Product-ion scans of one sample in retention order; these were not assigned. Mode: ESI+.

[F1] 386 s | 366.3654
m/z 284.2828 (999)
m/z 285.2865 (181)
m/z 366.3647 (236)

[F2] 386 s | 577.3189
m/z 105.0435 (36)
m/z 507.2720 (59)
m/z 534.2632 (53)
m/z 535.2684 (610)
m/z 536.2702 (261)
m/z 537.2811 (54)
m/z 574.3964 (38)
m/z 575.2969 (39)
m/z 575.3575 (42)
m/z 577.3176 (999)

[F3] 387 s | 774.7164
m/z 123.0200 (33)
m/z 545.4149 (27)
m/z 613.5848 (37)
m/z 641.6256 (46)
m/z 655.6415 (119)
m/z 656.6455 (44)
m/z 771.6825 (53)
m/z 772.7268 (71)
m/z 774.7183 (999)

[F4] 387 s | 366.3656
m/z 284.2826 (999)
m/z 285.2864 (176)
m/z 366.3654 (196)

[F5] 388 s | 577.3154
m/z 133.0823 (30)
m/z 197.0633 (31)
m/z 267.1060 (45)
m/z 435.2599 (66)
m/z 507.2721 (91)
m/z 517.2626 (35)
m/z 535.2686 (514)
m/z 536.2721 (228)
m/z 575.4344 (82)
m/z 577.3154 (999)

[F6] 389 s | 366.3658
m/z 284.2829 (999)
m/z 285.2862 (213)
m/z 366.3661 (267)

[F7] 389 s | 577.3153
m/z 123.0518 (65)
m/z 261.1310 (58)
m/z 361.2618 (63)
m/z 507.2602 (68)
m/z 535.2659 (668)
m/z 536.2706 (253)
m/z 537.2758 (69)
m/z 575.4320 (96)
m/z 577.3162 (999)

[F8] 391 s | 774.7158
m/z 144.0582 (26)
m/z 193.0671 (30)
m/z 641.6221 (33)
m/z 655.6401 (132)
m/z 656.6464 (79)
m/z 771.6116 (40)
m/z 771.6790 (33)
m/z 772.6891 (83)
m/z 772.7374 (63)
m/z 774.7164 (999)

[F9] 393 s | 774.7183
m/z 123.0535 (41)
m/z 271.1066 (39)
m/z 284.8035 (36)
m/z 641.6238 (24)
m/z 655.6450 (98)
m/z 656.6453 (67)
m/z 771.6603 (33)
m/z 771.7359 (35)
m/z 772.7108 (73)
m/z 774.7162 (999)

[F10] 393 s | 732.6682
m/z 184.8696 (43)
m/z 571.5439 (33)
m/z 572.5468 (42)
m/z 613.5919 (228)
m/z 614.6003 (78)
m/z 642.6265 (43)
m/z 690.6268 (49)
m/z 729.7151 (108)
m/z 730.7208 (306)
m/z 732.6699 (999)

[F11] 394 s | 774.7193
m/z 123.0164 (35)
m/z 613.5966 (27)
m/z 641.6240 (64)
m/z 655.6370 (72)
m/z 656.6501 (59)
m/z 732.6610 (25)
m/z 734.6549 (31)
m/z 771.6797 (59)
m/z 772.7294 (79)
m/z 774.7166 (999)

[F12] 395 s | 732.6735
m/z 571.5425 (62)
m/z 612.6290 (46)
m/z 613.5911 (306)
m/z 614.5985 (90)
m/z 642.6254 (41)
m/z 690.6197 (64)
m/z 729.5734 (46)
m/z 729.7069 (121)
m/z 730.7233 (530)
m/z 732.6717 (999)

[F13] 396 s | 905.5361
m/z 239.0801 (255)
m/z 355.0624 (260)
m/z 356.0618 (200)
m/z 429.0793 (218)
m/z 567.2141 (470)
m/z 626.2260 (262)
m/z 627.2360 (999)
m/z 628.2366 (358)
m/z 629.2324 (262)
m/z 905.5403 (843)

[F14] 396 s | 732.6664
m/z 123.0938 (26)
m/z 571.5480 (32)
m/z 612.6578 (24)
m/z 613.5890 (221)
m/z 614.6036 (66)
m/z 728.7077 (26)
m/z 729.7083 (102)
m/z 730.7195 (343)
m/z 732.6720 (999)

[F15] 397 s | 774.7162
m/z 162.8840 (36)
m/z 265.1299 (35)
m/z 416.2608 (40)
m/z 655.6389 (125)
m/z 656.6445 (83)
m/z 732.6870 (42)
m/z 771.6832 (67)
m/z 772.6920 (51)
m/z 772.7549 (85)
m/z 774.7181 (999)

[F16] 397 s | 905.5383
m/z 355.0621 (300)
m/z 359.0209 (177)
m/z 429.0825 (219)
m/z 567.2142 (452)
m/z 569.2177 (172)
m/z 626.2272 (174)
m/z 627.2374 (999)
m/z 628.2378 (507)
m/z 629.2310 (356)
m/z 905.5364 (754)

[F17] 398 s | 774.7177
m/z 613.6017 (32)
m/z 641.6276 (38)
m/z 655.6339 (86)
m/z 656.6351 (74)
m/z 771.6849 (34)
m/z 771.7354 (67)
m/z 772.6342 (47)
m/z 772.6946 (145)
m/z 772.7720 (81)
m/z 774.7172 (999)

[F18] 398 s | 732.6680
m/z 105.0428 (43)
m/z 197.0571 (39)
m/z 571.5453 (78)
m/z 613.5897 (172)
m/z 614.5924 (100)
m/z 690.6288 (46)
m/z 729.4820 (36)
m/z 729.7092 (141)
m/z 730.7212 (476)
m/z 732.6715 (999)

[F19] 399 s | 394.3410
m/z 134.0712 (118)
m/z 135.0764 (15)
m/z 148.9993 (39)
m/z 237.0959 (11)
m/z 316.0520 (10)
m/z 322.2432 (47)
m/z 323.2507 (34)
m/z 394.3407 (999)

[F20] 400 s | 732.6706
m/z 284.7989 (37)
m/z 571.5403 (84)
m/z 613.5882 (171)
m/z 614.5987 (83)
m/z 690.6293 (36)
m/z 729.7247 (66)
m/z 730.5615 (35)
m/z 730.6397 (33)
m/z 730.7256 (489)
m/z 732.6704 (999)

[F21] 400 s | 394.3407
m/z 123.0131 (6)
m/z 134.0719 (143)
m/z 135.0759 (15)
m/z 148.9980 (17)
m/z 282.2069 (10)
m/z 313.1947 (7)
m/z 322.2426 (46)
m/z 323.2498 (34)
m/z 355.2383 (7)
m/z 394.3408 (999)

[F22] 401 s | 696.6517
m/z 311.2846 (999)
m/z 312.2884 (274)
m/z 696.6536 (275)

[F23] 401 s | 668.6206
m/z 283.2506 (999)
m/z 284.2548 (224)
m/z 284.8017 (62)
m/z 311.2841 (846)
m/z 312.2873 (226)
m/z 622.0316 (49)
m/z 668.6218 (343)

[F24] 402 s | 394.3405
m/z 134.0716 (148)
m/z 135.0736 (12)
m/z 149.0022 (6)
m/z 322.2419 (41)
m/z 323.2509 (32)
m/z 394.3401 (999)

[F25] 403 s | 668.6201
m/z 283.2519 (999)
m/z 284.2551 (225)
m/z 284.8039 (63)
m/z 311.2842 (892)
m/z 312.2876 (245)
m/z 668.6189 (452)

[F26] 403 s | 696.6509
m/z 311.2843 (999)
m/z 312.2872 (215)
m/z 696.6531 (243)

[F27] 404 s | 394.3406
m/z 134.0716 (168)
m/z 135.0751 (15)
m/z 322.2429 (49)
m/z 323.2500 (41)
m/z 324.2561 (7)
m/z 394.3402 (999)

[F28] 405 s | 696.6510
m/z 311.2839 (999)
m/z 312.2878 (244)
m/z 696.6498 (251)

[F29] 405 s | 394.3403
m/z 134.0720 (133)
m/z 135.0744 (17)
m/z 322.2430 (51)
m/z 323.2494 (37)
m/z 324.2527 (7)
m/z 394.3409 (999)

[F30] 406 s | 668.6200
m/z 283.2512 (873)
m/z 284.2541 (154)
m/z 311.2853 (999)
m/z 312.2880 (186)
m/z 313.2886 (48)
m/z 668.6183 (362)

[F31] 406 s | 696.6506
m/z 190.8828 (50)
m/z 311.2843 (999)
m/z 312.2872 (178)
m/z 696.6514 (229)

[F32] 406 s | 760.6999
m/z 121.0375 (34)
m/z 599.5722 (49)
m/z 627.6053 (32)
m/z 641.6227 (203)
m/z 642.6303 (67)
m/z 718.6507 (29)
m/z 757.7256 (46)
m/z 758.7156 (112)
m/z 758.7556 (86)
m/z 760.7001 (999)

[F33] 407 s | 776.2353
m/z 223.0472 (361)
m/z 284.9983 (354)
m/z 299.0516 (601)
m/z 355.0617 (981)
m/z 356.0616 (318)
m/z 359.0181 (470)
m/z 360.0202 (214)
m/z 371.0921 (357)
m/z 429.0864 (225)
m/z 774.7179 (999)

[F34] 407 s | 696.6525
m/z 311.2837 (999)
m/z 312.2873 (251)
m/z 696.6517 (228)

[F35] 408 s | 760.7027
m/z 299.0562 (31)
m/z 355.0593 (32)
m/z 415.0317 (33)
m/z 599.5753 (76)
m/z 641.6233 (189)
m/z 642.6299 (84)
m/z 757.7335 (31)
m/z 758.6992 (115)
m/z 758.7476 (146)
m/z 760.7025 (999)

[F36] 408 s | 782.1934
m/z 299.0501 (67)
m/z 300.0516 (79)
m/z 355.0602 (66)
m/z 356.0699 (67)
m/z 357.0625 (134)
m/z 361.0205 (80)
m/z 778.6984 (65)
m/z 778.7516 (79)
m/z 779.7284 (70)
m/z 782.1891 (999)

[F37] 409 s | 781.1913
m/z 223.0502 (96)
m/z 299.0540 (127)
m/z 355.0612 (254)
m/z 356.0621 (187)
m/z 357.0623 (257)
m/z 359.0199 (107)
m/z 361.0167 (96)
m/z 777.7227 (146)
m/z 778.7017 (131)
m/z 781.1908 (999)

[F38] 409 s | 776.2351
m/z 223.0457 (265)
m/z 284.9970 (334)
m/z 299.0510 (434)
m/z 355.0622 (999)
m/z 356.0616 (374)
m/z 357.0582 (172)
m/z 359.0196 (363)
m/z 371.0936 (317)
m/z 429.0838 (250)
m/z 774.7161 (952)

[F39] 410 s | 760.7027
m/z 369.1833 (20)
m/z 599.5719 (47)
m/z 639.6245 (27)
m/z 641.6245 (149)
m/z 642.6157 (35)
m/z 720.6589 (20)
m/z 757.7083 (21)
m/z 757.7702 (35)
m/z 758.7426 (103)
m/z 760.6989 (999)

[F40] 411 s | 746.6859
m/z 181.0670 (24)
m/z 585.5636 (24)
m/z 627.6072 (158)
m/z 628.6132 (60)
m/z 629.6187 (24)
m/z 656.6462 (33)
m/z 743.6362 (23)
m/z 743.7234 (74)
m/z 744.7473 (229)
m/z 746.6849 (999)

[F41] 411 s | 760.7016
m/z 101.0441 (24)
m/z 121.0390 (37)
m/z 599.5728 (34)
m/z 641.6212 (176)
m/z 642.6326 (56)
m/z 757.5693 (23)
m/z 757.7310 (59)
m/z 758.7498 (153)
m/z 760.7015 (999)

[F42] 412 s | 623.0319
m/z 393.9644 (191)
m/z 413.9706 (138)
m/z 415.9675 (121)
m/z 455.9830 (185)
m/z 475.9897 (217)
m/z 477.9858 (352)
m/z 540.0040 (906)
m/z 541.0061 (121)
m/z 558.0146 (297)
m/z 623.0316 (999)

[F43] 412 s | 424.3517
m/z 114.1000 (105)
m/z 200.0893 (119)
m/z 312.2217 (999)
m/z 313.2250 (183)
m/z 352.2558 (95)
m/z 424.3531 (180)

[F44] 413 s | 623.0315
m/z 331.9442 (111)
m/z 393.9642 (187)
m/z 413.9705 (132)
m/z 415.9660 (115)
m/z 455.9836 (168)
m/z 475.9896 (201)
m/z 477.9861 (335)
m/z 540.0038 (901)
m/z 558.0152 (301)
m/z 623.0313 (999)

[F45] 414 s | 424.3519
m/z 114.1001 (180)
m/z 200.0884 (128)
m/z 237.0934 (43)
m/z 312.2221 (999)
m/z 313.2242 (208)
m/z 352.2550 (180)
m/z 353.2616 (91)
m/z 424.3504 (153)

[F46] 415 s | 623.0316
m/z 393.9640 (184)
m/z 413.9709 (108)
m/z 415.9670 (112)
m/z 455.9825 (152)
m/z 475.9898 (177)
m/z 477.9851 (310)
m/z 540.0047 (830)
m/z 541.0065 (99)
m/z 558.0147 (268)
m/z 623.0316 (999)

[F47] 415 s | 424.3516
m/z 114.1001 (158)
m/z 200.0894 (95)
m/z 312.2219 (999)
m/z 313.2264 (246)
m/z 352.2549 (119)
m/z 353.2581 (44)
m/z 424.3557 (187)

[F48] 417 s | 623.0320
m/z 331.9450 (134)
m/z 393.9640 (245)
m/z 413.9698 (161)
m/z 415.9669 (139)
m/z 455.9826 (202)
m/z 475.9899 (235)
m/z 477.9856 (378)
m/z 540.0043 (960)
m/z 558.0159 (316)
m/z 623.0312 (999)

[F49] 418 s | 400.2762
m/z 399.1986 (51)
m/z 399.2741 (97)
m/z 400.2744 (999)

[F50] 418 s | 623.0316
m/z 393.9646 (196)
m/z 413.9708 (133)
m/z 415.9664 (116)
m/z 455.9834 (163)
m/z 475.9898 (209)
m/z 477.9850 (347)
m/z 540.0038 (865)
m/z 541.0075 (102)
m/z 558.0150 (294)
m/z 623.0319 (999)

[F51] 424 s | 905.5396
m/z 355.0624 (267)
m/z 429.0838 (276)
m/z 567.2145 (583)
m/z 569.2154 (188)
m/z 626.2267 (367)
m/z 627.2364 (999)
m/z 628.2349 (390)
m/z 629.2343 (377)
m/z 630.2451 (185)
m/z 905.5367 (791)

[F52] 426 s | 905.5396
m/z 355.0623 (267)
m/z 429.0846 (292)
m/z 430.0844 (146)
m/z 567.2151 (638)
m/z 569.2121 (192)
m/z 626.2318 (429)
m/z 627.2359 (999)
m/z 628.2351 (417)
m/z 629.2364 (334)
m/z 905.5381 (778)

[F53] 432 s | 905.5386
m/z 355.0620 (186)
m/z 567.2160 (496)
m/z 568.2190 (218)
m/z 569.2134 (191)
m/z 626.2296 (298)
m/z 627.2379 (999)
m/z 628.2355 (377)
m/z 629.2322 (480)
m/z 630.2415 (134)
m/z 905.5380 (828)

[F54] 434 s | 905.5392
m/z 355.0626 (194)
m/z 429.0841 (180)
m/z 567.2144 (602)
m/z 568.2191 (205)
m/z 569.2238 (158)
m/z 626.2346 (270)
m/z 627.2379 (999)
m/z 628.2372 (490)
m/z 629.2375 (283)
m/z 905.5384 (738)

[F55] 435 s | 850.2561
m/z 223.0465 (216)
m/z 284.9993 (134)
m/z 299.0518 (312)
m/z 355.0620 (999)
m/z 356.0638 (361)
m/z 357.0594 (262)
m/z 359.0210 (401)
m/z 371.0929 (403)
m/z 429.0843 (271)
m/z 445.1154 (146)

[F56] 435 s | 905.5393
m/z 355.0636 (188)
m/z 567.2173 (662)
m/z 568.2194 (150)
m/z 569.2155 (226)
m/z 626.2302 (333)
m/z 627.2373 (999)
m/z 628.2407 (465)
m/z 629.2355 (350)
m/z 630.2391 (157)
m/z 905.5376 (780)

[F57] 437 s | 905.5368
m/z 355.0627 (166)
m/z 567.2145 (607)
m/z 568.2181 (221)
m/z 569.2141 (200)
m/z 626.2312 (371)
m/z 627.2394 (999)
m/z 628.2355 (415)
m/z 629.2399 (433)
m/z 630.2358 (137)
m/z 905.5371 (966)

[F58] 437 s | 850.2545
m/z 223.0481 (193)
m/z 284.9976 (185)
m/z 297.0709 (126)
m/z 299.0499 (341)
m/z 355.0619 (999)
m/z 356.0628 (353)
m/z 357.0546 (156)
m/z 359.0186 (345)
m/z 371.0931 (292)
m/z 429.0828 (227)

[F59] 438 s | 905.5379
m/z 355.0597 (84)
m/z 567.2141 (567)
m/z 568.2188 (251)
m/z 569.2137 (190)
m/z 626.2280 (325)
m/z 627.2362 (999)
m/z 628.2358 (567)
m/z 629.2338 (395)
m/z 630.2429 (160)
m/z 905.5357 (914)

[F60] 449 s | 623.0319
m/z 331.9442 (114)
m/z 393.9646 (209)
m/z 413.9704 (120)
m/z 415.9677 (131)
m/z 455.9836 (169)
m/z 475.9894 (201)
m/z 477.9856 (345)
m/z 540.0044 (843)
m/z 558.0149 (284)
m/z 623.0314 (999)

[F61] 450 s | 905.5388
m/z 567.2143 (536)
m/z 568.2173 (221)
m/z 569.2160 (231)
m/z 570.2143 (49)
m/z 626.2312 (331)
m/z 627.2382 (999)
m/z 628.2385 (483)
m/z 629.2363 (393)
m/z 630.2347 (82)
m/z 905.5377 (783)

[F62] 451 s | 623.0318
m/z 393.9648 (202)
m/z 413.9708 (101)
m/z 415.9666 (128)
m/z 455.9825 (162)
m/z 475.9905 (182)
m/z 477.9856 (351)
m/z 540.0035 (855)
m/z 541.0065 (123)
m/z 558.0150 (287)
m/z 623.0318 (999)

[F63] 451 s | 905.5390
m/z 567.2154 (589)
m/z 568.2195 (209)
m/z 569.2118 (198)
m/z 570.2156 (57)
m/z 626.2286 (351)
m/z 627.2357 (999)
m/z 628.2384 (471)
m/z 629.2335 (367)
m/z 630.2394 (93)
m/z 905.5385 (735)

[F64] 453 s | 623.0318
m/z 393.9642 (181)
m/z 413.9712 (119)
m/z 415.9650 (120)
m/z 455.9826 (168)
m/z 475.9894 (204)
m/z 477.9854 (326)
m/z 540.0043 (797)
m/z 541.0049 (107)
m/z 558.0145 (254)
m/z 623.0313 (999)

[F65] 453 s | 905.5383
m/z 567.2139 (505)
m/z 568.2161 (169)
m/z 569.2114 (179)
m/z 570.2178 (55)
m/z 626.2331 (307)
m/z 627.2354 (999)
m/z 628.2372 (410)
m/z 629.2349 (389)
m/z 630.2346 (93)
m/z 905.5400 (819)

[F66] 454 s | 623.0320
m/z 331.9441 (141)
m/z 393.9637 (221)
m/z 413.9702 (128)
m/z 415.9649 (130)
m/z 455.9829 (210)
m/z 475.9900 (206)
m/z 477.9857 (360)
m/z 540.0047 (924)
m/z 558.0148 (297)
m/z 623.0319 (999)

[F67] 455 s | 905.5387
m/z 567.2142 (562)
m/z 568.2153 (204)
m/z 569.2131 (185)
m/z 570.2142 (53)
m/z 626.2293 (367)
m/z 627.2371 (999)
m/z 628.2382 (439)
m/z 629.2358 (343)
m/z 630.2413 (129)
m/z 905.5394 (739)

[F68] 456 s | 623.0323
m/z 393.9644 (164)
m/z 413.9704 (112)
m/z 415.9670 (119)
m/z 455.9831 (163)
m/z 475.9901 (166)
m/z 477.9853 (313)
m/z 540.0035 (798)
m/z 541.0080 (91)
m/z 558.0152 (243)
m/z 623.0309 (999)

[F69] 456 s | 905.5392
m/z 567.2153 (573)
m/z 568.2199 (158)
m/z 569.2152 (223)
m/z 570.2181 (49)
m/z 626.2289 (287)
m/z 627.2372 (999)
m/z 628.2372 (430)
m/z 629.2364 (315)
m/z 630.2379 (105)
m/z 905.5356 (706)

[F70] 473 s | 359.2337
m/z 179.0461 (55)
m/z 359.2323 (999)

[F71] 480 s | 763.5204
m/z 101.0419 (999)
m/z 102.0457 (82)
m/z 197.0590 (41)
m/z 641.6219 (174)
m/z 642.6193 (50)
m/z 760.7022 (445)
m/z 761.7027 (334)

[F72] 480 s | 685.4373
m/z 685.4368 (999)

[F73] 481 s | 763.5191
m/z 101.0419 (999)
m/z 102.0448 (79)
m/z 760.7036 (225)
m/z 761.6992 (167)

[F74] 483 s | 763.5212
m/z 101.0418 (999)
m/z 641.6204 (50)
m/z 760.6986 (141)
m/z 761.7054 (126)

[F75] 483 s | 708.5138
m/z 439.1961 (145)
m/z 495.2634 (838)
m/z 496.2692 (387)
m/z 551.3264 (999)
m/z 552.3298 (447)
m/z 607.3920 (942)
m/z 608.3921 (453)
m/z 609.3981 (93)
m/z 663.4547 (720)
m/z 664.4582 (277)

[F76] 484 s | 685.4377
m/z 685.4371 (999)

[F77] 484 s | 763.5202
m/z 101.0417 (999)
m/z 102.0469 (44)
m/z 760.6955 (179)
m/z 761.7043 (114)

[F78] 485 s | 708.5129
m/z 439.1968 (207)
m/z 495.2639 (804)
m/z 496.2682 (233)
m/z 551.3270 (876)
m/z 552.3315 (426)
m/z 607.3916 (999)
m/z 608.3929 (350)
m/z 663.4543 (654)
m/z 664.4584 (252)
m/z 665.4647 (108)

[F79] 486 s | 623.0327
m/z 393.9629 (168)
m/z 413.9714 (96)
m/z 415.9657 (117)
m/z 455.9843 (176)
m/z 475.9911 (143)
m/z 477.9841 (277)
m/z 540.0037 (866)
m/z 541.0090 (98)
m/z 558.0144 (353)
m/z 623.0323 (999)

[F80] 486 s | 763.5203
m/z 101.0421 (999)
m/z 102.0447 (64)
m/z 760.6978 (184)
m/z 761.7040 (150)

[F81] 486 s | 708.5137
m/z 495.2641 (986)
m/z 496.2691 (279)
m/z 551.3281 (999)
m/z 552.3312 (412)
m/z 607.3907 (979)
m/z 608.3928 (508)
m/z 609.3954 (112)
m/z 663.4570 (757)
m/z 664.4590 (414)
m/z 665.4619 (100)

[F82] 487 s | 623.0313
m/z 393.9641 (207)
m/z 413.9703 (149)
m/z 415.9696 (152)
m/z 455.9844 (138)
m/z 475.9903 (182)
m/z 477.9855 (321)
m/z 540.0028 (923)
m/z 541.0074 (136)
m/z 558.0151 (293)
m/z 623.0315 (999)

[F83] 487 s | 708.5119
m/z 439.1954 (135)
m/z 495.2624 (999)
m/z 496.2675 (263)
m/z 551.3275 (983)
m/z 552.3299 (382)
m/z 607.3918 (764)
m/z 608.3939 (452)
m/z 609.3962 (94)
m/z 663.4532 (550)
m/z 664.4615 (371)

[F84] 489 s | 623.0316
m/z 331.9449 (110)
m/z 393.9642 (162)
m/z 413.9721 (119)
m/z 415.9673 (135)
m/z 455.9837 (204)
m/z 475.9904 (216)
m/z 477.9860 (348)
m/z 540.0046 (860)
m/z 558.0137 (269)
m/z 623.0311 (999)

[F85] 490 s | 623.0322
m/z 393.9657 (194)
m/z 413.9716 (144)
m/z 415.9666 (119)
m/z 455.9850 (179)
m/z 475.9896 (208)
m/z 477.9848 (357)
m/z 540.0038 (810)
m/z 541.0079 (135)
m/z 558.0155 (292)
m/z 623.0323 (999)

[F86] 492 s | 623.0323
m/z 331.9428 (125)
m/z 393.9628 (200)
m/z 413.9704 (160)
m/z 415.9660 (123)
m/z 455.9836 (195)
m/z 475.9897 (201)
m/z 477.9872 (349)
m/z 540.0040 (999)
m/z 558.0157 (251)
m/z 623.0315 (999)

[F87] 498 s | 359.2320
m/z 359.1779 (49)
m/z 359.2317 (999)

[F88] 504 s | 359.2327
m/z 357.2517 (42)
m/z 359.2320 (999)

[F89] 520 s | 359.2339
m/z 209.0622 (87)
m/z 359.2313 (999)

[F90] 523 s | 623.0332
m/z 331.9469 (68)
m/z 393.9647 (140)
m/z 413.9709 (112)
m/z 455.9825 (140)
m/z 475.9879 (181)
m/z 477.9870 (216)
m/z 540.0035 (768)
m/z 541.0078 (92)
m/z 558.0142 (181)
m/z 623.0320 (999)

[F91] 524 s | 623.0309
m/z 331.9441 (112)
m/z 393.9634 (167)
m/z 413.9669 (123)
m/z 455.9820 (199)
m/z 475.9894 (210)
m/z 477.9868 (304)
m/z 540.0037 (910)
m/z 541.0083 (108)
m/z 558.0154 (286)
m/z 623.0322 (999)

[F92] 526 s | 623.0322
m/z 331.9437 (127)
m/z 393.9649 (207)
m/z 413.9698 (150)
m/z 415.9654 (141)
m/z 455.9825 (173)
m/z 475.9912 (297)
m/z 477.9870 (319)
m/z 540.0051 (918)
m/z 558.0153 (373)
m/z 623.0312 (999)

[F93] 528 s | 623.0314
m/z 331.9444 (132)
m/z 393.9612 (168)
m/z 413.9720 (154)
m/z 415.9667 (108)
m/z 455.9835 (185)
m/z 475.9891 (165)
m/z 477.9869 (399)
m/z 540.0035 (832)
m/z 558.0151 (293)
m/z 623.0315 (999)

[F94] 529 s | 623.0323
m/z 331.9443 (115)
m/z 393.9632 (209)
m/z 413.9724 (138)
m/z 455.9833 (174)
m/z 475.9923 (192)
m/z 477.9864 (377)
m/z 540.0035 (944)
m/z 541.0071 (117)
m/z 558.0160 (295)
m/z 623.0326 (999)

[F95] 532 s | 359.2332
m/z 90.9471 (47)
m/z 359.2324 (999)

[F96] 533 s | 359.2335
m/z 90.9457 (61)
m/z 357.2348 (51)
m/z 359.2326 (999)

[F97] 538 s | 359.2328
m/z 357.1496 (56)
m/z 359.2334 (999)

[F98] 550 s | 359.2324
m/z 123.0149 (53)
m/z 359.2315 (999)

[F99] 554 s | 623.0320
m/z 393.9643 (191)
m/z 413.9695 (96)
m/z 415.9667 (127)
m/z 455.9821 (136)
m/z 475.9900 (177)
m/z 477.9854 (262)
m/z 540.0045 (779)
m/z 541.0091 (108)
m/z 558.0162 (260)
m/z 623.0312 (999)

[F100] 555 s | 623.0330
m/z 331.9441 (103)
m/z 393.9646 (163)
m/z 413.9724 (99)
m/z 415.9666 (100)
m/z 455.9846 (183)
m/z 475.9901 (154)
m/z 477.9857 (255)
m/z 540.0045 (778)
m/z 558.0143 (275)
m/z 623.0313 (999)

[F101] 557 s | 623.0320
m/z 331.9444 (105)
m/z 393.9636 (169)
m/z 413.9710 (121)
m/z 415.9667 (126)
m/z 455.9836 (169)
m/z 475.9898 (192)
m/z 477.9848 (316)
m/z 540.0045 (893)
m/z 558.0145 (251)
m/z 623.0317 (999)

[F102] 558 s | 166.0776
m/z 83.0291 (144)
m/z 107.0338 (116)
m/z 109.0464 (48)
m/z 112.0751 (41)
m/z 123.0645 (78)
m/z 124.0607 (999)
m/z 125.0573 (48)
m/z 126.0460 (51)
m/z 132.0423 (49)
m/z 166.0762 (70)

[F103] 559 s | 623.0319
m/z 331.9446 (122)
m/z 393.9638 (198)
m/z 413.9700 (121)
m/z 415.9674 (111)
m/z 455.9831 (202)
m/z 475.9898 (201)
m/z 477.9861 (365)
m/z 540.0041 (888)
m/z 558.0153 (308)
m/z 623.0316 (999)

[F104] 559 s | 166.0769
m/z 83.0290 (174)
m/z 106.0364 (48)
m/z 107.0320 (92)
m/z 109.0481 (44)
m/z 123.0543 (96)
m/z 124.0610 (999)
m/z 125.0601 (113)
m/z 149.0503 (46)
m/z 164.1203 (41)

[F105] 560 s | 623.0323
m/z 393.9639 (183)
m/z 413.9713 (103)
m/z 415.9672 (119)
m/z 455.9833 (186)
m/z 475.9896 (181)
m/z 477.9857 (341)
m/z 540.0046 (868)
m/z 541.0076 (117)
m/z 558.0147 (290)
m/z 623.0319 (999)

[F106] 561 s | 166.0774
m/z 79.0204 (45)
m/z 80.0177 (46)
m/z 83.0294 (119)
m/z 107.0314 (113)
m/z 123.0621 (65)
m/z 124.0609 (999)
m/z 125.0571 (91)
m/z 148.0659 (88)

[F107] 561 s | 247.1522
m/z 105.0443 (42)
m/z 107.0328 (104)
m/z 124.0617 (999)
m/z 125.0637 (108)
m/z 148.0646 (376)
m/z 149.0620 (43)
m/z 165.0904 (64)
m/z 187.0824 (46)
m/z 245.1574 (45)

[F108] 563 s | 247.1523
m/z 107.0311 (62)
m/z 124.0614 (999)
m/z 148.0650 (190)
m/z 165.0934 (108)

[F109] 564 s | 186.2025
m/z 74.0646 (53)
m/z 145.0530 (72)
m/z 148.0620 (46)
m/z 149.0513 (46)
m/z 171.0818 (63)
m/z 186.2019 (999)

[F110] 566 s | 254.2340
m/z 83.0567 (102)
m/z 123.0928 (56)
m/z 128.1204 (52)
m/z 172.0672 (55)
m/z 187.0864 (53)
m/z 210.2032 (58)
m/z 212.2196 (999)
m/z 213.2256 (103)
m/z 254.2338 (129)

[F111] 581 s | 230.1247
m/z 107.0327 (186)
m/z 108.0377 (70)
m/z 116.9263 (83)
m/z 118.9419 (221)
m/z 119.9496 (76)
m/z 124.0604 (717)
m/z 128.9358 (115)
m/z 148.0649 (170)
m/z 149.0587 (259)
m/z 230.1245 (999)

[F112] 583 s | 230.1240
m/z 107.0320 (295)
m/z 117.9340 (76)
m/z 118.9404 (221)
m/z 124.0613 (613)
m/z 128.9390 (130)
m/z 134.9374 (74)
m/z 148.0636 (195)
m/z 149.0589 (277)
m/z 189.0966 (104)
m/z 230.1248 (999)

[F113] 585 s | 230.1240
m/z 96.9077 (82)
m/z 107.0320 (274)
m/z 118.9403 (190)
m/z 124.0615 (512)
m/z 125.0606 (62)
m/z 148.0629 (279)
m/z 149.0611 (301)
m/z 149.9169 (66)
m/z 189.0961 (120)
m/z 230.1248 (999)

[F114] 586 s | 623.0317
m/z 393.9641 (195)
m/z 413.9715 (132)
m/z 415.9671 (116)
m/z 455.9834 (180)
m/z 475.9902 (195)
m/z 477.9858 (326)
m/z 540.0045 (882)
m/z 541.0076 (101)
m/z 558.0162 (281)
m/z 623.0317 (999)

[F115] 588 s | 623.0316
m/z 331.9447 (111)
m/z 393.9636 (208)
m/z 413.9711 (147)
m/z 415.9662 (127)
m/z 455.9825 (186)
m/z 475.9904 (221)
m/z 477.9857 (362)
m/z 540.0041 (887)
m/z 558.0151 (312)
m/z 623.0312 (999)

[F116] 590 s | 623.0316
m/z 393.9641 (186)
m/z 413.9708 (121)
m/z 415.9664 (115)
m/z 455.9825 (185)
m/z 475.9898 (187)
m/z 477.9860 (333)
m/z 540.0039 (870)
m/z 541.0067 (103)
m/z 558.0161 (268)
m/z 623.0316 (999)

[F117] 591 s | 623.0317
m/z 331.9443 (102)
m/z 393.9641 (194)
m/z 413.9698 (128)
m/z 415.9669 (122)
m/z 455.9825 (193)
m/z 475.9894 (189)
m/z 477.9859 (345)
m/z 540.0040 (867)
m/z 558.0145 (284)
m/z 623.0316 (999)

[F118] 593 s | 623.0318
m/z 331.9449 (105)
m/z 393.9641 (190)
m/z 413.9705 (122)
m/z 415.9666 (113)
m/z 455.9827 (173)
m/z 475.9899 (198)
m/z 477.9857 (341)
m/z 540.0039 (881)
m/z 558.0153 (277)
m/z 623.0319 (999)

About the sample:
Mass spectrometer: impact HD
Run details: run type: pooled QC
Title: Moorena bouillonii extracts
